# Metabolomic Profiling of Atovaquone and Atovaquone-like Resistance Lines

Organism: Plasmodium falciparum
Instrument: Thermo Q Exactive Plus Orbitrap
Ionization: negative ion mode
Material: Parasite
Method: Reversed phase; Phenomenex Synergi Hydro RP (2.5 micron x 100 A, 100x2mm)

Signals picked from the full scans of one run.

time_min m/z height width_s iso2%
7.10 96.960 2.0e5 4 -
7.10 290.197 1.5e5 7 -
7.10 176.093 1.1e5 31 -
7.10 238.107 9.8e4 4 -
7.10 197.111 9.1e4 7 -
7.10 107.013 8.1e4 5 -
7.10 266.211 6.5e4 4 -
7.11 296.187 3.1e5 8 -
7.11 119.032 3.0e5 10 -
7.11 174.113 2.5e5 7 -
7.11 117.036 2.5e5 5 -
7.11 280.239 2.3e5 4 -
7.11 131.010 2.1e5 6 -
7.11 111.004 2.1e5 5 -
7.11 109.008 2.0e5 5 -
7.11 129.015 2.0e5 5 -
7.11 331.260 1.8e5 5 -
7.11 139.038 1.8e5 10 -
7.11 165.035 1.5e5 7 -
7.11 289.213 1.5e5 5 -
7.11 218.103 1.5e5 5 -
7.11 137.043 1.3e5 4 -
7.11 153.103 1.2e5 4 -
7.11 130.014 1.1e5 4 -
7.11 108.012 1.0e5 5 -
7.11 164.038 9.9e4 6 -
7.11 144.974 9.8e4 5 -
7.11 128.018 9.7e4 6 -
7.11 153.015 9.6e4 16 -
7.11 110.008 9.0e4 6 -
7.11 111.007 8.7e4 9 -
7.11 299.234 8.7e4 6 -
7.11 175.017 8.3e4 5 -
7.11 185.041 8.1e4 7 -
7.11 163.039 7.5e4 5 -
7.11 170.046 7.5e4 27 -
7.11 344.244 7.3e4 6 -
7.11 118.036 6.8e4 11 -
7.11 152.019 6.8e4 13 -
7.11 196.992 6.2e4 6 -
7.11 230.067 6.2e4 4 -
7.11 98.972 6.0e4 11 -
7.11 114.024 5.8e4 6 -
7.11 190.108 5.2e4 14 -
7.11 220.119 4.7e4 5 -
7.12 343.092 3.1e5 4 -
7.12 85.008 2.6e5 7 -
7.12 286.158 2.1e5 5 29
7.12 202.145 2.0e5 5 -
7.12 191.020 1.7e5 12 -
7.12 345.093 1.7e5 4 -
7.12 142.979 1.6e5 16 -
7.12 155.011 1.3e5 8 -
7.12 125.023 1.3e5 12 -
7.12 221.103 1.2e5 10 -
7.12 316.216 1.1e5 4 -
7.12 154.015 9.6e4 10 -
7.12 482.961 8.3e4 9 -
7.12 116.040 7.4e4 4 -
7.12 180.080 7.1e4 10 -
7.12 174.021 6.0e4 5 -
7.12 156.010 5.1e4 6 -
7.12 212.087 4.9e4 11 -
7.13 344.091 3.0e5 4 -
7.13 340.093 2.8e5 4 -
7.13 265.168 1.8e5 6 -
7.13 210.090 1.7e5 13 -
7.13 342.092 1.5e5 5 -
7.13 210.072 1.1e5 42 -
7.13 157.007 8.7e4 6 -
7.13 180.884 7.9e4 9 -
7.13 156.997 7.6e4 84 -
7.13 320.200 7.5e4 5 -
7.13 264.110 6.9e4 5 -
7.13 307.216 6.1e4 4 -
7.13 336.195 5.9e4 8 -
7.13 159.005 5.4e4 9 -
7.14 140.986 1.7e5 15 -
7.14 178.858 1.3e5 2 -
7.14 262.113 1.2e5 5 -
7.14 264.173 1.1e5 6 -
7.14 167.836 9.8e4 10 -
7.14 263.189 9.2e4 4 -
7.14 250.158 7.2e4 6 -
7.14 308.155 5.9e4 4 -
7.14 319.216 5.9e4 5 -
7.14 249.174 5.8e4 5 -
7.14 177.884 5.6e4 9 -
7.14 335.211 5.0e4 5 -
7.14 196.854 4.9e4 8 -
7.15 120.931 2.7e5 18 -
7.15 505.988 7.8e4 11 -
7.15 228.908 7.6e4 14 -
7.15 182.861 7.4e4 7 -
7.15 294.071 6.3e4 6 -
7.15 178.883 6.1e4 8 -
7.15 125.002 5.7e4 5 -
7.15 521.983 5.0e4 7 -
7.15 180.856 4.9e4 5 -
7.16 226.906 2.2e5 11 -
7.16 180.859 2.0e5 7 -
7.16 223.906 1.5e5 10 -
7.16 224.905 1.4e5 11 -
7.16 270.139 9.6e4 5 -
7.16 252.881 9.5e4 14 -
7.16 169.833 8.1e4 10 -
7.16 127.017 7.4e4 8 -
7.16 176.859 7.1e4 7 -
7.16 272.137 6.9e4 5 -
7.16 134.943 6.2e4 34 -
7.16 214.113 5.4e4 5 -
7.16 152.872 5.1e4 4 -
7.17 132.946 2.2e5 10 -
7.17 200.904 1.9e5 31 -
7.17 177.860 1.3e5 7 -
7.17 220.907 1.3e5 10 -
7.17 174.861 1.2e5 7 -
7.17 179.860 9.6e4 8 -
7.17 222.905 7.7e4 15 -
7.17 197.058 7.6e4 10 -
7.17 225.906 7.6e4 17 -
7.17 182.856 7.3e4 7 -
7.17 173.937 7.1e4 16 -
7.17 250.880 6.4e4 16 -
7.18 203.904 2.0e5 30 -
7.18 176.909 1.8e5 32 -
7.18 88.988 1.3e5 30 -
7.18 124.991 1.2e5 6 -
7.18 173.909 1.1e5 31 -
7.18 174.908 1.1e5 34 -
7.18 172.909 8.0e4 11 -
7.18 175.910 7.6e4 30 -
7.18 329.231 6.2e4 25 -
7.18 196.994 6.1e4 26 -
7.18 104.954 5.8e4 8 -
7.18 193.815 5.4e4 24 -
7.18 280.943 4.9e4 25 -
7.19 304.063 1.1e5 5 -
7.19 170.910 1.1e5 30 -
7.19 327.234 1.0e5 20 -
7.19 122.976 7.5e4 18 -
7.19 234.929 6.1e4 59 -
7.19 206.900 5.4e4 52 -
7.20 278.941 1.2e5 30 -
7.20 276.940 1.2e5 52 -
7.20 236.930 1.0e5 55 -
7.20 275.941 8.8e4 31 -
7.21 133.014 3.0e5 61 -
7.21 234.872 2.0e5 38 -
7.21 164.957 1.8e5 10 -
7.21 242.873 1.1e5 50 -
7.21 151.040 9.9e4 13 -
7.21 157.025 9.3e4 9 -
7.21 125.002 6.8e4 12 -
7.21 485.278 6.2e4 56 -
7.22 237.871 2.1e5 50 -
7.22 206.906 1.9e5 36 -
7.22 156.925 1.7e5 46 -
7.22 154.996 1.2e5 9 -
7.22 236.870 1.1e5 46 -
7.22 152.986 8.3e4 8 -
7.22 220.960 7.8e4 86 -
7.22 274.940 5.1e4 31 -
7.22 246.960 5.0e4 90 -
7.22 276.991 4.7e4 9 -
7.23 238.870 2.0e5 57 -
7.23 272.942 7.6e4 31 -
7.24 240.871 3.1e5 52 -
7.24 441.252 1.4e5 44 -
7.25 115.004 7.4e4 50 -
7.25 232.910 6.1e4 12 -
7.25 262.129 4.9e4 8 -
7.26 239.015 1.6e5 8 -
7.26 236.910 1.6e5 8 -
7.26 239.871 1.2e5 50 -
7.26 233.910 1.1e5 7 -
7.26 233.915 1.1e5 8 -
7.26 276.925 1.1e5 6 -
7.26 236.916 1.0e5 9 -
7.26 155.013 7.5e4 5 -
7.26 290.986 6.9e4 6 -
7.26 235.911 6.9e4 10 -
7.26 273.925 6.9e4 8 -
7.26 238.912 6.9e4 7 -
7.26 187.022 6.5e4 60 -
7.26 145.009 6.2e4 80 -
7.26 246.882 5.7e4 14 -
7.26 267.151 5.5e4 14 -
7.27 234.914 2.8e5 8 -
7.27 232.914 2.0e5 8 -
7.27 231.915 1.9e5 8 -
7.27 228.916 1.8e5 7 -
7.27 335.034 1.4e5 7 -
7.27 234.909 1.3e5 8 -
7.27 185.012 1.1e5 8 -
7.27 133.031 1.1e5 8 -
7.27 230.914 1.1e5 8 -
7.27 204.965 1.0e5 8 -
7.27 228.986 9.5e4 12 -
7.27 178.920 8.0e4 9 -
7.27 257.984 7.5e4 9 -
7.27 277.024 6.2e4 5 -
7.27 258.996 6.2e4 5 -
7.27 162.957 5.1e4 9 -
7.27 185.007 4.8e4 5 -
7.27 275.925 4.6e4 4 -
7.28 135.027 3.0e5 8 -
7.28 187.001 2.8e5 7 -
7.28 189.057 2.0e5 7 -
7.28 137.023 1.5e5 9 -
7.28 283.041 1.5e5 5 -
7.28 202.965 1.0e5 8 -
7.28 230.911 9.0e4 13 -
7.28 114.024 8.9e4 8 -
7.28 274.924 7.8e4 11 -
7.28 265.130 6.3e4 3 -
7.28 134.031 6.2e4 17 -
7.28 188.061 5.2e4 5 -
7.29 160.946 1.2e5 45 -
7.29 270.926 8.3e4 8 -
7.29 222.969 6.4e4 12 -
7.30 171.947 5.3e4 9 -
7.31 321.018 4.7e4 8 -
7.32 200.961 1.0e5 60 -
7.32 145.025 7.6e4 8 -
7.32 114.934 6.2e4 39 -
7.32 224.096 5.6e4 59 -
7.32 323.106 5.4e4 31 -
7.32 156.043 5.3e4 56 -
7.33 153.868 3.0e5 23 -
7.33 198.054 2.8e5 75 -
7.33 286.152 1.5e5 18 -
7.33 210.931 1.3e5 53 -
7.33 134.895 1.2e5 17 -
7.33 174.839 5.8e4 12 -
7.33 172.842 5.4e4 32 -
7.33 131.944 5.0e4 27 -
7.33 157.006 4.6e4 6 -
7.34 284.155 2.4e5 20 -
7.34 155.866 1.9e5 22 -
7.34 130.957 1.2e5 56 -
7.34 201.802 1.1e5 11 -
7.34 256.160 1.0e5 24 -
7.34 248.142 9.2e4 53 -
7.34 202.095 7.7e4 5 -
7.34 257.819 7.4e4 52 -
7.34 255.822 6.6e4 67 -
7.34 249.881 6.0e4 17 -
7.34 96.922 5.9e4 33 -
7.34 168.043 5.9e4 27 -
7.35 184.886 1.9e5 36 -
7.35 164.836 1.8e5 39 -
7.35 188.963 1.7e5 65 -
7.35 216.093 1.4e5 28 -
7.35 127.017 1.1e5 7 -
7.35 218.090 1.0e5 20 -
7.35 258.157 7.3e4 34 -
7.35 168.914 6.7e4 26 -
7.35 212.087 5.4e4 28 -
7.35 176.859 5.2e4 7 -
7.36 158.939 2.0e5 41 -
7.36 322.171 1.9e5 45 57
7.36 186.883 1.2e5 37 -
7.36 141.034 7.1e4 11 -
7.36 210.054 5.1e4 42 -
7.37 200.098 9.9e4 15 -
7.37 276.958 5.0e4 30 -
7.37 250.158 4.7e4 9 -
7.38 263.950 6.2e4 45 -
7.40 127.016 8.2e4 5 -
7.40 216.051 6.8e4 7 -
7.40 265.168 5.6e4 30 -
7.41 147.030 1.3e5 17 -
7.44 127.016 7.6e4 7 -
7.44 147.004 6.0e4 73 -
7.45 144.030 2.0e5 11 -
7.45 185.994 1.4e5 8 -
7.45 151.040 1.1e5 25 -
7.45 347.151 1.0e5 39 -
7.45 160.935 9.3e4 60 -
7.45 126.020 6.6e4 12 -
7.45 178.911 6.2e4 56 -
7.45 230.931 5.7e4 62 -
7.45 240.049 5.6e4 7 -
7.46 196.023 5.5e4 7 -
7.46 213.038 4.7e4 4 -
7.47 226.145 2.7e5 77 -
7.47 117.929 1.5e5 27 -
7.47 279.163 1.3e5 69 -
7.47 184.038 1.0e5 69 -
7.47 125.003 8.9e4 16 -
7.47 398.230 7.2e4 42 -
7.47 201.957 7.1e4 39 -
7.47 292.041 5.6e4 7 -
7.48 310.177 2.9e5 52 -
7.48 287.994 1.9e5 67 -
7.48 141.034 8.8e4 11 -
7.49 356.965 4.9e4 44 -
7.49 116.921 4.8e4 25 -
7.51 125.003 8.3e4 3 -
7.51 233.930 7.6e4 46 -
7.51 144.066 6.7e4 80 -
7.51 105.019 6.0e4 36 -
7.51 222.969 4.9e4 43 -
7.51 157.006 4.7e4 60 -
7.52 100.934 2.3e5 53 -
7.52 137.024 6.4e4 54 -
7.52 212.078 6.3e4 52 -
7.53 311.170 1.2e5 65 -
7.53 149.042 1.2e5 68 -
7.53 127.017 8.4e4 8 -
7.53 200.051 7.8e4 57 -
7.53 324.232 6.7e4 39 -
7.53 138.056 6.0e4 41 -
7.53 196.995 5.0e4 19 -
7.54 260.976 2.1e5 97 -
7.54 245.983 1.5e5 109 -
7.54 222.999 1.4e5 18 -
7.54 168.944 1.2e5 15 -
7.54 170.991 6.1e4 78 -
7.54 274.991 5.8e4 14 -
7.55 145.087 3.0e5 104 -
7.55 192.988 2.8e5 12 -
7.55 160.106 8.5e4 74 -
7.55 263.052 8.3e4 8 -
7.55 282.958 5.7e4 94 -
7.55 139.015 5.3e4 11 -
7.56 208.931 3.1e5 62 -
7.56 198.975 2.4e5 71 -
7.56 213.071 1.9e5 72 -
7.56 194.955 1.5e5 48 -
7.56 149.045 1.2e5 83 -
7.56 318.076 1.1e5 7 -
7.56 210.928 9.7e4 49 -
7.56 96.960 6.5e4 33 -
7.56 209.058 6.3e4 74 -
7.56 202.961 5.8e4 50 -
7.56 340.994 5.6e4 114 -
7.56 265.008 5.4e4 77 -
7.56 194.059 4.8e4 56 -
7.57 141.034 9.8e4 10 -
7.57 144.992 5.0e4 50 -
7.60 212.056 7.9e4 42 -
7.60 335.190 6.1e4 72 -
7.60 239.129 5.8e4 41 -
7.62 125.003 7.4e4 8 -
7.64 160.989 2.0e5 12 -
7.65 136.944 5.3e4 8 -
7.66 200.904 1.1e5 18 -
7.67 141.005 4.7e4 5 -
7.68 140.986 9.3e4 5 -
7.68 125.003 7.2e4 5 -
7.69 233.979 7.4e4 11 -
7.69 259.999 5.5e4 88 -
7.70 190.108 5.2e4 131 -
7.71 283.264 4.7e4 65 -
7.72 157.087 3.1e5 142 -
7.72 141.034 8.8e4 8 -
7.72 131.035 7.4e4 40 -
7.72 232.998 5.0e4 108 -
7.73 116.035 1.6e5 31 -
7.73 274.962 1.4e5 55 -
7.73 200.973 9.4e4 63 -
7.73 264.137 9.1e4 71 -
7.73 224.069 8.5e4 66 -
7.73 290.934 7.9e4 60 -
7.73 240.064 5.4e4 56 -
7.73 152.072 5.1e4 21 -
7.74 168.066 8.2e4 113 -
7.74 157.050 4.8e4 31 -
7.75 102.957 1.6e5 83 -
7.75 280.978 1.3e5 63 -
7.75 151.040 1.2e5 15 -
7.75 245.043 7.3e4 76 -
7.76 122.025 5.6e4 96 -
7.77 214.969 2.4e5 12 -
7.77 306.026 8.6e4 114 -
7.78 140.986 1.1e5 3 -
7.79 373.010 6.7e4 83 -
7.80 117.019 1.3e5 49 -
7.80 114.020 9.9e4 97 -
7.80 161.045 9.5e4 23 -
7.81 188.056 6.8e4 23 -
7.81 422.997 4.8e4 8 -
7.82 268.049 4.8e4 80 -
7.83 140.987 1.4e5 8 -
7.83 187.109 1.0e5 72 -
7.83 127.017 6.8e4 21 -
7.83 411.020 4.8e4 76 -
7.84 213.013 1.9e5 15 -
7.84 238.994 1.4e5 132 -
7.84 99.045 1.2e5 143 -
7.84 172.061 1.0e5 24 -
7.84 127.996 8.0e4 135 -
7.84 125.002 6.6e4 2 -
7.84 211.059 4.6e4 4 -
7.85 141.034 1.2e5 10 -
7.89 243.002 7.5e4 74 -
7.90 225.062 4.9e4 13 -
7.93 162.996 2.7e5 77 -
